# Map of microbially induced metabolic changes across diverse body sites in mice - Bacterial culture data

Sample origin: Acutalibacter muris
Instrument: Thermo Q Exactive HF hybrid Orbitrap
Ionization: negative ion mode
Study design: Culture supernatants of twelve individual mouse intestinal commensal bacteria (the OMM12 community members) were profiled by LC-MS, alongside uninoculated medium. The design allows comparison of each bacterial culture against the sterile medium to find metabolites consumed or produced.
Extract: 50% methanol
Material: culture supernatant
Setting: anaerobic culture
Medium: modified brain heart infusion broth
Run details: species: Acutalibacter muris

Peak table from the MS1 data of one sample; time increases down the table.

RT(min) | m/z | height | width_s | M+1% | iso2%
5.89 | 87.012 | 6.1e4 | 6 | - | -
5.89 | 261.127 | 5.6e4 | 4 | - | -
5.89 | 87.002 | 2.8e4 | 4 | - | -
5.89 | 87.002 | 2.7e4 | 3 | - | -
5.89 | 227.078 | 2.4e4 | 4 | - | -
5.89 | 187.072 | 1.9e4 | 7 | - | -
5.89 | 396.137 | 1.9e4 | 4 | - | -
5.89 | 376.222 | 1.9e4 | 4 | - | -
5.89 | 338.857 | 1.4e4 | 26 | - | -
5.89 | 260.039 | 1.4e4 | 6 | - | -
5.89 | 350.132 | 1.3e4 | 5 | - | -
5.89 | 428.074 | 1.3e4 | 5 | - | -
5.89 | 261.920 | 1.2e4 | 10 | - | -
5.90 | 329.109 | 2.5e4 | 5 | - | -
5.90 | 178.920 | 2.3e4 | 20 | - | -
5.90 | 217.930 | 2.3e4 | 16 | - | -
5.90 | 316.165 | 2.2e4 | 4 | - | -
5.90 | 360.122 | 1.4e4 | 4 | - | -
5.90 | 128.878 | 1.3e4 | 20 | - | -
5.91 | 86.993 | 4.4e4 | 6 | - | -
5.91 | 266.917 | 2.0e4 | 18 | - | -
5.91 | 172.867 | 1.8e4 | 23 | - | -
5.92 | 356.145 | 7.8e4 | 4 | - | -
5.92 | 86.993 | 4.0e4 | 4 | - | -
5.92 | 229.118 | 3.9e4 | 6 | - | -
5.92 | 87.024 | 3.5e4 | 3 | - | -
5.92 | 126.880 | 2.1e4 | 23 | - | -
5.92 | 138.859 | 1.3e4 | 34 | - | -
5.92 | 94.995 | 1.3e4 | 4 | - | -
5.93 | 192.928 | 8.7e4 | 20 | - | -
5.93 | 374.207 | 4.0e4 | 25 | - | -
5.93 | 170.870 | 2.5e4 | 22 | - | -
5.93 | 378.868 | 1.5e4 | 18 | - | -
5.93 | 175.920 | 1.2e4 | 22 | - | -
5.93 | 138.906 | 1.1e4 | 24 | - | -
5.95 | 300.925 | 6.4e4 | 23 | - | -
5.95 | 87.024 | 3.3e4 | 3 | - | -
5.96 | 98.972 | 2.5e4 | 31 | - | -
5.96 | 215.066 | 2.4e4 | 6 | - | -
5.96 | 439.218 | 2.2e4 | 5 | - | -
5.96 | 240.910 | 2.1e4 | 26 | - | -
5.96 | 368.912 | 1.6e4 | 23 | - | -
5.96 | 634.268 | 1.3e4 | 3 | - | -
5.96 | 254.920 | 1.2e4 | 21 | - | -
5.97 | 337.150 | 9.0e4 | 6 | 13 | -
5.97 | 471.259 | 8.3e4 | 4 | 31 | -
5.97 | 295.140 | 7.6e4 | 5 | 15 | -
5.97 | 235.925 | 7.4e4 | 37 | - | -
5.97 | 136.909 | 3.8e4 | 21 | - | -
5.97 | 334.151 | 2.6e4 | 6 | - | -
5.97 | 285.111 | 1.7e4 | 5 | - | -
5.97 | 347.032 | 1.2e4 | 5 | - | -
5.97 | 342.129 | 1.1e4 | 4 | - | -
5.98 | 171.986 | 3.3e4 | 33 | - | -
5.98 | 185.949 | 2.7e4 | 25 | - | -
5.98 | 243.097 | 1.5e4 | 6 | - | -
5.98 | 482.260 | 1.5e4 | 4 | - | -
5.99 | 242.077 | 6.2e4 | 7 | 10 | -
5.99 | 336.857 | 4.6e4 | 19 | - | -
5.99 | 516.181 | 3.0e4 | 5 | 23 | -
5.99 | 362.134 | 2.2e4 | 3 | - | -
5.99 | 182.896 | 2.0e4 | 24 | - | -
6.01 | 180.899 | 6.8e4 | 22 | - | -
6.01 | 129.019 | 6.5e4 | 5 | - | -
6.01 | 228.062 | 5.0e4 | 5 | - | -
6.01 | 173.008 | 4.2e4 | 5 | - | -
6.01 | 430.028 | 4.1e4 | 24 | - | -
6.01 | 288.082 | 3.8e4 | 5 | 14 | -
6.01 | 463.179 | 2.9e4 | 4 | - | -
6.01 | 314.134 | 2.8e4 | 5 | - | -
6.01 | 85.029 | 2.0e4 | 6 | - | -
6.01 | 186.113 | 1.6e4 | 10 | - | -
6.01 | 386.839 | 1.1e4 | 15 | - | -
6.01 | 296.124 | 1.1e4 | 8 | - | -
6.02 | 327.130 | 8.1e4 | 4 | 12 | -
6.02 | 191.931 | 4.4e4 | 29 | - | -
6.03 | 465.158 | 1.5e4 | 9 | - | -
6.04 | 127.001 | 7.7e4 | 36 | - | -
6.04 | 104.035 | 2.1e4 | 7 | - | -
6.04 | 100.953 | 1.4e4 | 26 | - | -
6.04 | 360.122 | 1.3e4 | 4 | - | -
6.06 | 404.145 | 1.2e4 | 4 | - | -
6.06 | 147.040 | 1.1e4 | 6 | - | -
6.07 | 136.862 | 9.7e4 | 34 | - | -
6.07 | 136.861 | 3.0e4 | 33 | - | -
6.07 | 144.030 | 1.1e4 | 6 | - | -
6.07 | 259.056 | 1.1e4 | 8 | - | -
6.08 | 340.223 | 9.4e4 | 15 | - | -
6.08 | 314.207 | 7.1e4 | 4 | 14 | -
6.08 | 491.153 | 7.1e4 | 4 | 21 | -
6.08 | 144.943 | 6.7e4 | 28 | - | -
6.08 | 355.161 | 4.8e4 | 4 | 18 | -
6.08 | 553.122 | 3.8e4 | 4 | 20 | -
6.08 | 360.195 | 2.5e4 | 6 | 20 | -
6.08 | 543.166 | 2.3e4 | 6 | - | -
6.08 | 147.941 | 2.0e4 | 28 | - | -
6.08 | 454.194 | 1.7e4 | 4 | - | -
6.09 | 559.140 | 1.3e4 | 6 | - | -
6.10 | 337.137 | 1.9e4 | 4 | - | -
6.10 | 327.063 | 1.8e4 | 4 | - | -
6.10 | 468.244 | 1.4e4 | 4 | - | -
6.12 | 188.932 | 1.0e5 | 32 | - | -
6.12 | 256.081 | 2.5e4 | 12 | - | -
6.12 | 311.100 | 2.4e4 | 4 | - | -
6.12 | 162.067 | 2.3e4 | 42 | - | -
6.12 | 378.127 | 2.2e4 | 5 | - | -
6.12 | 253.082 | 1.3e4 | 14 | - | -
6.13 | 170.969 | 5.8e4 | 14 | - | -
6.13 | 369.176 | 3.6e4 | 4 | 23 | -
6.13 | 414.064 | 2.8e4 | 16 | - | -
6.13 | 341.226 | 1.8e4 | 14 | - | -
6.13 | 274.889 | 1.6e4 | 15 | - | -
6.13 | 259.129 | 1.1e4 | 16 | - | -
6.13 | 394.100 | 1.1e4 | 4 | - | -
6.13 | 238.956 | 1.1e4 | 17 | - | -
6.14 | 503.285 | 1.1e5 | 6 | 24 | -
6.14 | 388.117 | 2.9e4 | 4 | - | -
6.14 | 302.150 | 2.6e4 | 4 | - | -
6.14 | 87.024 | 1.6e4 | 11 | - | -
6.14 | 362.134 | 1.5e4 | 4 | - | -
6.14 | 118.930 | 1.3e4 | 13 | - | -
6.16 | 112.963 | 3.4e4 | 3 | - | -
6.16 | 229.045 | 3.3e4 | 6 | - | -
6.16 | 123.911 | 2.7e4 | 9 | - | -
6.18 | 295.111 | 2.3e4 | 4 | - | -
6.18 | 196.022 | 1.8e4 | 17 | - | -
6.19 | 306.156 | 1.2e5 | 3 | 14 | -
6.19 | 459.154 | 5.9e4 | 3 | 23 | -
6.19 | 150.055 | 4.1e4 | 12 | - | -
6.19 | 247.111 | 3.9e4 | 4 | - | -
6.19 | 306.093 | 2.4e4 | 13 | - | -
6.19 | 394.171 | 2.4e4 | 4 | - | -
6.19 | 352.161 | 2.0e4 | 3 | - | -
6.19 | 192.932 | 1.8e4 | 29 | - | -
6.19 | 481.135 | 1.7e4 | 3 | - | -
6.19 | 391.172 | 1.6e4 | 4 | - | -
6.19 | 384.212 | 1.6e4 | 3 | - | -
6.19 | 98.906 | 1.4e4 | 19 | - | -
6.19 | 299.100 | 1.4e4 | 4 | - | -
6.20 | 283.126 | 8.8e4 | 4 | 12 | -
6.20 | 113.007 | 7.7e4 | 7 | - | -
6.20 | 571.163 | 1.9e4 | 3 | - | -
6.20 | 436.899 | 1.2e4 | 14 | - | -
6.20 | 303.134 | 1.1e4 | 5 | - | -
6.21 | 273.072 | 1.9e4 | 7 | - | -
6.21 | 351.113 | 1.8e4 | 5 | - | -
6.21 | 366.044 | 1.3e4 | 4 | - | -
6.22 | 84.990 | 1.0e5 | 14 | - | -
6.22 | 295.126 | 8.8e4 | 5 | 13 | -
6.22 | 350.070 | 7.3e4 | 5 | 12 | -
6.22 | 253.043 | 5.6e4 | 5 | - | -
6.22 | 342.876 | 5.1e4 | 17 | - | -
6.22 | 329.114 | 4.5e4 | 5 | - | -
6.22 | 396.137 | 2.7e4 | 4 | - | -
6.22 | 363.113 | 2.7e4 | 5 | - | -
6.22 | 299.918 | 2.5e4 | 32 | - | -
6.22 | 418.057 | 2.3e4 | 6 | - | -
6.22 | 256.919 | 1.8e4 | 31 | - | -
6.22 | 486.044 | 1.5e4 | 3 | - | -
6.22 | 321.030 | 1.5e4 | 5 | - | -
6.22 | 434.031 | 1.3e4 | 4 | - | -
6.22 | 86.993 | 1.1e4 | 7 | - | -
6.23 | 306.944 | 3.2e4 | 18 | - | -
6.23 | 267.091 | 2.8e4 | 4 | - | -
6.23 | 350.132 | 2.1e4 | 4 | - | -
6.23 | 397.101 | 1.6e4 | 4 | - | -
6.23 | 408.210 | 1.3e4 | 11 | - | -
6.23 | 431.100 | 1.2e4 | 4 | - | -
6.23 | 262.910 | 1.1e4 | 14 | - | -
6.25 | 283.119 | 3.9e4 | 4 | - | -
6.26 | 112.975 | 1.6e4 | 4 | - | -
6.26 | 243.061 | 1.2e4 | 6 | - | -
6.27 | 113.008 | 7.9e4 | 5 | - | -
6.27 | 222.983 | 7.8e4 | 20 | 7 | -
6.27 | 293.149 | 5.8e4 | 5 | 23 | -
6.27 | 151.996 | 2.9e4 | 32 | - | -
6.27 | 394.194 | 2.3e4 | 23 | - | -
6.27 | 361.137 | 2.1e4 | 5 | - | -
6.27 | 634.322 | 1.7e4 | 8 | 36 | -
6.27 | 165.902 | 1.3e4 | 11 | - | -
6.28 | 121.913 | 9.9e4 | 14 | - | -
6.28 | 112.963 | 8.2e4 | 9 | - | -
6.28 | 123.911 | 3.8e4 | 7 | - | -
6.28 | 129.975 | 2.9e4 | 31 | - | -
6.28 | 442.918 | 2.6e4 | 20 | - | -
6.28 | 112.976 | 1.9e4 | 3 | - | -
6.29 | 263.139 | 9.5e4 | 4 | 18 | -
6.29 | 331.126 | 3.8e4 | 4 | - | -
6.29 | 374.931 | 3.3e4 | 20 | - | -
6.29 | 330.898 | 1.2e4 | 27 | - | -
6.29 | 399.113 | 1.2e4 | 4 | - | -
6.30 | 113.007 | 1.1e5 | 3 | - | -
6.30 | 180.875 | 7.3e4 | 33 | 10 | -
6.30 | 112.995 | 2.5e4 | 7 | - | -
6.30 | 395.892 | 1.8e4 | 5 | - | -
6.30 | 112.994 | 1.8e4 | 8 | - | -
6.30 | 112.977 | 1.7e4 | 5 | - | -
6.30 | 425.202 | 1.5e4 | 3 | - | -
6.30 | 423.944 | 1.3e4 | 8 | - | -
6.30 | 190.842 | 1.2e4 | 12 | - | -
6.31 | 314.134 | 2.5e4 | 5 | - | -
6.31 | 112.992 | 1.9e4 | 8 | - | -
6.32 | 112.977 | 2.8e4 | 4 | - | -
6.32 | 112.975 | 2.2e4 | 4 | - | -
6.33 | 316.165 | 2.1e4 | 4 | - | -
6.33 | 382.121 | 1.2e4 | 3 | - | -
6.34 | 358.957 | 1.0e5 | 20 | 10 | -
6.34 | 182.873 | 3.5e4 | 32 | - | -
6.34 | 546.837 | 3.4e4 | 23 | - | -
6.34 | 112.993 | 3.3e4 | 6 | - | -
6.34 | 562.918 | 3.1e4 | 11 | - | -
6.34 | 292.985 | 2.8e4 | 24 | - | -
6.34 | 392.894 | 2.6e4 | 25 | - | -
6.34 | 490.273 | 2.1e4 | 2 | - | -
6.34 | 249.804 | 2.1e4 | 25 | - | -
6.34 | 324.906 | 2.0e4 | 26 | - | -
6.34 | 556.046 | 2.0e4 | 19 | - | -
6.34 | 578.892 | 2.0e4 | 15 | - | -
6.34 | 344.217 | 1.8e4 | 3 | - | -
6.34 | 367.905 | 1.8e4 | 25 | - | -
6.34 | 630.905 | 1.7e4 | 12 | - | -
6.34 | 358.179 | 1.7e4 | 17 | - | -
6.34 | 251.803 | 1.3e4 | 14 | - | -
6.35 | 530.863 | 7.7e4 | 22 | - | -
6.35 | 426.944 | 6.1e4 | 13 | 16 | -
6.35 | 112.992 | 2.9e4 | 3 | - | -
6.35 | 510.905 | 2.5e4 | 12 | - | -
6.35 | 235.119 | 2.4e4 | 4 | - | -
6.35 | 248.887 | 1.8e4 | 16 | - | -
6.35 | 646.879 | 1.7e4 | 13 | - | -
6.35 | 146.908 | 1.5e4 | 12 | - | -
6.35 | 180.927 | 1.4e4 | 19 | - | -
6.35 | 428.959 | 1.3e4 | 16 | - | -
6.35 | 300.119 | 1.3e4 | 3 | - | -
6.36 | 494.931 | 4.1e4 | 13 | - | -
6.36 | 422.936 | 3.9e4 | 6 | - | -
6.36 | 112.975 | 2.8e4 | 3 | - | -
6.36 | 355.957 | 2.3e4 | 23 | - | -
6.36 | 152.977 | 1.4e4 | 19 | - | -
6.36 | 638.862 | 1.2e4 | 4 | - | -
6.36 | 689.833 | 1.1e4 | 8 | - | -
6.37 | 181.976 | 1.1e5 | 22 | - | -
6.37 | 279.108 | 9.8e4 | 5 | 13 | -
6.37 | 318.950 | 8.9e4 | 18 | 6 | -
6.37 | 333.924 | 5.8e4 | 23 | - | -
6.37 | 182.976 | 4.5e4 | 22 | - | -
6.37 | 331.001 | 3.2e4 | 8 | - | -
6.37 | 698.863 | 3.1e4 | 5 | - | -
6.37 | 287.970 | 2.9e4 | 25 | - | -
6.37 | 606.867 | 2.9e4 | 14 | - | -
6.37 | 666.838 | 2.7e4 | 9 | - | -
6.37 | 402.911 | 2.1e4 | 19 | - | -
6.37 | 682.811 | 2.0e4 | 16 | - | -
6.37 | 423.944 | 1.8e4 | 5 | - | -
6.37 | 693.231 | 1.7e4 | 5 | - | -
6.37 | 491.931 | 1.6e4 | 11 | - | -
6.37 | 424.935 | 1.5e4 | 6 | - | -
6.37 | 332.999 | 1.4e4 | 11 | - | -
6.37 | 333.936 | 1.3e4 | 12 | - | -
6.37 | 398.885 | 1.3e4 | 18 | - | -
6.37 | 409.309 | 1.3e4 | 4 | - | -
6.37 | 734.825 | 1.2e4 | 15 | - | -
6.37 | 464.876 | 1.1e4 | 21 | - | -
6.38 | 250.963 | 8.8e4 | 21 | - | -
6.38 | 598.850 | 4.7e4 | 14 | - | -
6.38 | 395.892 | 2.6e4 | 6 | - | -
6.38 | 625.244 | 2.2e4 | 7 | - | -
6.38 | 664.869 | 1.7e4 | 9 | 42 | -
6.38 | 357.009 | 1.7e4 | 5 | - | -
6.38 | 234.100 | 1.7e4 | 6 | - | -
6.38 | 741.847 | 1.1e4 | 11 | 70 | -
6.38 | 690.876 | 1.1e4 | 9 | - | -
6.39 | 706.850 | 2.8e4 | 6 | - | -
6.39 | 396.889 | 2.5e4 | 23 | - | -
6.39 | 360.972 | 2.1e4 | 22 | - | -
6.39 | 578.866 | 1.8e4 | 13 | - | -
6.39 | 181.017 | 1.8e4 | 22 | - | -
6.39 | 732.856 | 1.8e4 | 7 | - | -
6.39 | 462.181 | 1.5e4 | 14 | - | -
6.39 | 714.837 | 1.1e4 | 7 | - | -
6.40 | 557.257 | 5.1e4 | 6 | 40 | -
6.41 | 740.843 | 1.0e5 | 12 | - | -
6.41 | 605.872 | 3.7e4 | 19 | 40 | -
6.41 | 674.854 | 1.4e4 | 16 | - | -
6.41 | 624.034 | 1.3e4 | 22 | - | -
6.41 | 396.893 | 1.1e4 | 13 | - | -
6.42 | 113.006 | 4.7e4 | 2 | 11 | -
6.42 | 454.925 | 4.0e4 | 9 | - | -
6.42 | 159.869 | 3.8e4 | 3 | - | -
6.42 | 395.892 | 2.6e4 | 13 | - | -
6.42 | 224.998 | 2.0e4 | 27 | - | -
6.42 | 179.879 | 1.4e4 | 20 | - | -
6.43 | 84.990 | 9.2e4 | 8 | - | -
6.43 | 369.176 | 4.3e4 | 6 | 19 | -
6.43 | 112.975 | 3.1e4 | 4 | - | -
6.43 | 602.052 | 1.7e4 | 19 | - | -
6.43 | 551.281 | 1.4e4 | 8 | - | -
6.43 | 229.118 | 1.3e4 | 6 | - | -
6.43 | 437.163 | 1.2e4 | 5 | - | -
6.43 | 219.983 | 1.2e4 | 25 | - | -
6.44 | 688.830 | 8.2e4 | 20 | - | -
6.44 | 112.977 | 2.9e4 | 4 | - | -
6.44 | 622.841 | 1.7e4 | 21 | - | -
6.44 | 317.051 | 1.5e4 | 18 | - | -
6.44 | 618.026 | 1.3e4 | 8 | - | -
6.44 | 348.118 | 1.3e4 | 3 | - | -
6.44 | 714.866 | 1.1e4 | 13 | - | -
6.45 | 542.244 | 1.5e4 | 4 | - | -
6.45 | 690.828 | 1.2e4 | 10 | - | -
6.46 | 112.977 | 3.2e4 | 6 | - | -
6.46 | 391.207 | 1.3e4 | 13 | - | -
6.49 | 123.911 | 3.2e4 | 4 | - | -
6.49 | 112.995 | 2.1e4 | 4 | - | -
6.49 | 352.161 | 1.4e4 | 3 | - | -
6.49 | 181.881 | 1.2e4 | 8 | - | -
6.50 | 402.905 | 5.8e4 | 21 | - | -
6.50 | 614.824 | 2.8e4 | 24 | - | -
6.50 | 306.156 | 2.2e4 | 3 | - | -
6.50 | 342.129 | 1.1e4 | 5 | - | -
6.51 | 94.980 | 4.0e4 | 5 | - | -
6.51 | 319.051 | 1.7e4 | 5 | - | -
6.51 | 162.967 | 1.3e4 | 6 | - | -
6.52 | 620.843 | 1.1e5 | 21 | 12 | -
6.52 | 410.863 | 8.5e4 | 29 | - | -
6.52 | 300.191 | 5.3e4 | 13 | 18 | -
6.52 | 113.007 | 4.9e4 | 4 | - | -
6.52 | 433.043 | 3.8e4 | 4 | - | -
6.52 | 501.030 | 2.6e4 | 4 | - | -
6.52 | 368.178 | 2.2e4 | 13 | - | -
6.52 | 185.056 | 1.7e4 | 6 | - | -
6.52 | 198.944 | 1.7e4 | 21 | - | -
6.52 | 427.181 | 1.7e4 | 6 | - | -
6.52 | 112.665 | 1.5e4 | 19 | - | -
6.52 | 113.307 | 1.5e4 | 18 | - | -
6.52 | 282.905 | 1.4e4 | 10 | - | -
6.52 | 449.017 | 1.3e4 | 3 | - | -
6.52 | 417.885 | 1.1e4 | 14 | - | -
6.52 | 517.004 | 1.1e4 | 5 | - | -
6.52 | 399.090 | 1.1e4 | 11 | - | -
6.53 | 84.990 | 8.3e4 | 5 | - | -
6.53 | 365.056 | 4.8e4 | 6 | 17 | -
6.53 | 192.928 | 3.5e4 | 6 | - | -
6.54 | 334.924 | 2.1e4 | 20 | - | -
6.54 | 194.891 | 1.2e4 | 15 | - | -
6.55 | 279.134 | 4.1e4 | 4 | - | -
6.55 | 112.977 | 2.9e4 | 6 | - | -
6.55 | 327.133 | 2.0e4 | 5 | - | -
6.55 | 347.121 | 1.7e4 | 4 | - | -
6.56 | 355.161 | 3.6e4 | 4 | - | -
6.56 | 112.993 | 3.1e4 | 8 | - | -
6.56 | 418.879 | 2.7e4 | 19 | - | -
6.56 | 112.975 | 2.2e4 | 6 | - | -
6.56 | 112.979 | 2.2e4 | 6 | - | -
6.56 | 266.937 | 1.5e4 | 15 | - | -
6.56 | 190.842 | 1.4e4 | 14 | - | -
6.57 | 130.957 | 1.0e5 | 30 | - | -
6.57 | 280.907 | 9.8e4 | 15 | - | -
6.57 | 334.918 | 7.0e4 | 23 | - | -
6.57 | 179.055 | 6.0e4 | 7 | - | -
6.57 | 478.850 | 4.4e4 | 27 | - | -
6.57 | 123.911 | 4.2e4 | 8 | - | -
6.57 | 350.892 | 2.7e4 | 14 | - | -
6.57 | 534.065 | 2.6e4 | 23 | - | -
6.57 | 625.333 | 2.2e4 | 11 | - | -
6.57 | 165.902 | 1.3e4 | 7 | - | -
6.58 | 466.077 | 7.3e4 | 26 | 16 | -
6.58 | 265.936 | 3.9e4 | 20 | - | -
6.58 | 568.829 | 3.8e4 | 14 | - | -
6.58 | 399.094 | 2.4e4 | 15 | - | -
6.58 | 352.085 | 2.4e4 | 29 | - | -
6.58 | 432.855 | 2.3e4 | 14 | - | -
6.58 | 112.978 | 2.1e4 | 5 | - | -
6.58 | 212.920 | 1.2e4 | 10 | - | -
6.58 | 234.831 | 1.1e4 | 6 | - | -
6.59 | 102.948 | 8.0e4 | 13 | - | -
6.59 | 281.110 | 6.2e4 | 5 | 11 | -
6.59 | 192.928 | 3.6e4 | 4 | - | -
6.59 | 268.177 | 3.1e4 | 5 | - | -
6.59 | 636.817 | 3.0e4 | 19 | - | -
6.59 | 256.093 | 2.7e4 | 5 | - | -
6.59 | 112.977 | 2.6e4 | 5 | - | -
6.59 | 157.869 | 2.3e4 | 13 | - | -
6.59 | 542.244 | 1.3e4 | 4 | - | -
6.59 | 475.215 | 1.2e4 | 9 | - | -
6.59 | 426.836 | 1.2e4 | 11 | - | -
6.59 | 417.085 | 1.1e4 | 4 | - | -
6.60 | 266.931 | 6.4e4 | 22 | - | -
6.60 | 486.866 | 3.1e4 | 20 | - | -
6.60 | 112.995 | 2.5e4 | 6 | - | -
6.60 | 349.097 | 2.4e4 | 4 | - | -
6.60 | 704.804 | 2.1e4 | 20 | - | -
6.60 | 243.170 | 1.1e4 | 6 | - | -
6.61 | 84.990 | 8.1e4 | 5 | - | -
6.61 | 482.051 | 2.7e4 | 11 | - | -
6.61 | 414.064 | 2.6e4 | 12 | - | -
6.61 | 226.799 | 2.5e4 | 11 | - | -
6.61 | 112.975 | 2.0e4 | 3 | - | -
6.61 | 314.182 | 1.3e4 | 5 | - | -
6.62 | 500.842 | 3.6e4 | 18 | - | -
6.62 | 420.072 | 3.3e4 | 26 | - | -
